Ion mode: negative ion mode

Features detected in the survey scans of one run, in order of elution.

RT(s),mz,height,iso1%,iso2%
676,123.901,8.1e0,-,-
676,229.022,3.0e0,-,-
676,216.867,8.1e0,-,-
676,134.989,7.1e0,-,-
677,178.976,1.1e1,-,-
678,160.846,2.1e1,-,-
678,101.933,1.3e1,-,-
678,205.839,8.3e0,-,-
678,163.845,4.1e0,-,-
678,174.872,1.6e1,-,-
678,114.934,1.5e1,-,-
678,485.279,1.0e1,-,-
678,180.892,9.7e0,-,-
679,172.831,1.7e1,-,-
679,101.943,1.2e1,-,-
679,144.918,1.3e1,-,-
679,161.872,1.1e1,-,-
680,206.980,1.2e1,-,-
680,146.934,1.2e1,-,-
680,207.846,8.0e0,-,-
680,127.871,2.0e1,-,-
680,103.921,1.3e1,-,-
680,159.861,4.1e0,-,-
681,172.865,1.3e1,-,-
681,118.994,7.1e0,-,-
682,195.817,1.8e1,-,-
683,117.928,3.0e1,-,-
684,125.874,2.9e1,-,-
684,103.922,1.3e1,-,-
685,134.984,8.5e0,-,-
685,217.868,6.1e0,-,-
685,104.922,4.1e0,-,-
685,187.860,1.3e1,-,-
685,145.931,9.1e0,-,-
686,102.947,3.0e1,-,-
686,135.901,1.1e1,-,-
686,653.383,4.1e0,-,-
687,118.926,1.2e1,-,-
687,178.977,9.8e0,-,-
687,197.857,4.8e0,-,-
687,162.984,1.1e1,-,-
687,176.862,6.1e0,-,-
688,100.933,3.8e1,-,-
688,114.935,1.2e1,-,-
688,161.853,8.7e0,-,-
688,125.927,2.5e1,-,-
688,101.941,9.8e0,-,-
689,266.150,1.3e1,-,-
689,217.861,1.0e1,-,-
689,207.838,9.1e0,-,-
690,170.832,1.1e1,-,-
690,123.898,5.1e0,-,-
690,173.870,1.8e1,-,-
690,179.848,5.1e0,-,-
691,172.862,1.6e1,-,-
691,102.949,2.8e1,-,-
691,160.845,2.8e1,-,-
691,199.853,2.1e1,-,-
691,146.941,9.8e0,-,-
691,188.860,8.1e0,-,-
692,173.875,1.5e1,-,-
692,187.866,1.1e1,-,-
693,127.870,2.2e1,-,-
693,155.868,9.1e0,-,-
693,198.863,6.1e0,-,-
693,162.844,1.9e1,-,-
694,168.839,1.2e1,-,-
694,134.896,3.6e1,-,-
695,136.893,1.7e1,-,-
695,117.925,2.8e1,-,-
695,197.812,1.6e1,-,-
695,146.939,1.3e1,-,-
695,141.869,1.0e1,-,-
695,118.994,1.0e1,-,-
695,205.838,8.1e0,-,-
695,178.973,7.7e0,-,-
695,104.927,4.1e0,-,-
695,128.930,4.1e0,-,-
696,137.008,3.4e1,-,-
696,180.869,1.1e1,-,-
696,172.833,1.3e1,-,-
696,172.868,9.9e0,-,-
696,180.896,4.1e0,-,-
697,162.983,9.1e0,-,-
697,126.935,6.1e0,-,-
697,405.278,1.3e1,-,-
697,169.867,5.1e0,-,-
698,216.855,9.9e0,-,-
698,112.985,6.1e0,-,-
700,144.925,1.6e1,-,-
700,136.893,1.1e1,-,-
700,189.862,1.0e1,-,-
700,135.903,8.8e0,-,-
701,187.982,6.8e0,-,-
701,123.901,6.6e0,-,-
701,297.160,2.1e1,-,-
702,101.935,8.0e0,-,-
702,298.157,5.1e0,-,-
703,311.167,1.3e1,-,-
703,178.977,1.0e1,-,-
703,145.938,9.0e0,-,-
703,163.854,9.1e0,-,-
703,266.153,9.1e0,-,-
703,113.926,8.1e0,-,-
703,167.864,5.1e0,-,-
704,179.857,7.1e0,-,-
704,162.842,1.6e1,-,-
704,103.922,1.4e1,-,-
705,114.936,2.1e1,-,-
705,101.926,9.7e0,-,-
705,136.888,1.4e1,-,-
706,206.976,1.0e1,-,-
706,172.873,1.0e1,-,-
706,112.984,6.1e0,-,-
706,141.870,6.1e0,-,-
706,309.180,5.1e0,-,-
707,134.894,3.0e1,-,-
707,187.854,1.0e1,-,-
708,125.929,1.9e1,-,-
708,136.896,1.5e1,-,-
708,485.280,1.4e1,-,-
708,101.940,1.4e1,-,-
708,100.934,3.4e1,-,-
709,125.877,2.7e1,-,-
709,174.871,1.2e1,-,-
709,173.871,1.1e1,-,-
709,215.878,4.1e0,-,-
710,162.986,1.3e1,-,-
710,134.898,3.6e1,-,-
710,117.928,3.3e1,-,-
710,170.836,2.0e1,-,-
711,172.868,1.4e1,-,-
711,125.874,2.6e1,-,-
711,180.869,8.1e0,-,-
712,485.290,1.6e1,-,-
712,200.857,9.1e0,-,-
712,207.840,1.2e1,-,-
713,135.898,8.1e0,-,-
713,155.869,6.7e0,-,-
714,145.933,1.2e1,-,-
714,157.867,1.1e1,-,-
714,183.013,8.1e0,-,-
714,118.014,4.1e0,-,-
714,102.946,2.3e1,-,-
714,205.840,1.1e1,-,-
715,206.975,1.1e1,-,-
715,168.838,9.1e0,-,-
716,153.872,8.6e0,-,-
716,103.916,8.1e0,-,-
716,195.814,1.3e1,-,-
716,178.980,1.0e1,-,-
717,188.855,6.1e0,-,-
717,164.837,6.1e0,-,-
717,162.842,1.6e1,-,-
717,184.861,5.1e0,-,-
717,142.944,5.1e0,-,-
717,476.219,4.1e0,-,-
718,309.170,8.1e0,-,-
718,146.939,1.2e1,-,-
718,155.874,5.1e0,-,-
719,145.940,6.7e0,-,-
719,125.930,2.1e1,-,-
719,216.860,9.1e0,-,-
720,112.985,1.0e1,-,-
720,141.863,5.1e0,-,-
720,134.895,3.5e1,-,-
720,174.869,1.4e1,-,-
720,485.273,1.3e1,-,-
720,123.904,6.1e0,-,-
721,161.866,1.1e1,-,-
721,311.170,1.8e1,-,-
721,183.019,8.1e0,-,-
722,162.980,1.4e1,-,-
722,136.894,1.9e1,-,-
722,172.865,1.5e1,-,-
722,127.867,1.5e1,-,-
723,200.852,7.1e0,-,-
724,103.927,7.3e0,-,-
724,206.828,7.1e0,-,-
724,114.934,1.7e1,-,-
724,174.878,9.6e0,-,-
724,199.806,9.1e0,-,-
726,164.838,6.1e0,-,-
727,141.871,8.7e0,-,-
727,122.896,6.1e0,-,-
727,714.190,5.1e0,-,-
728,162.838,2.0e1,-,-
729,162.983,1.1e1,-,-
729,137.010,3.1e1,-,-
729,162.844,1.8e1,-,-
729,136.889,1.1e1,-,-
729,173.874,1.1e1,-,-
729,201.855,5.1e0,-,-
730,102.947,2.3e1,-,-
730,127.872,1.8e1,-,-
730,103.920,1.3e1,-,-
730,343.732,7.1e0,-,-
730,368.964,5.1e0,-,-
730,153.869,1.1e1,-,-
731,101.926,1.1e1,-,-
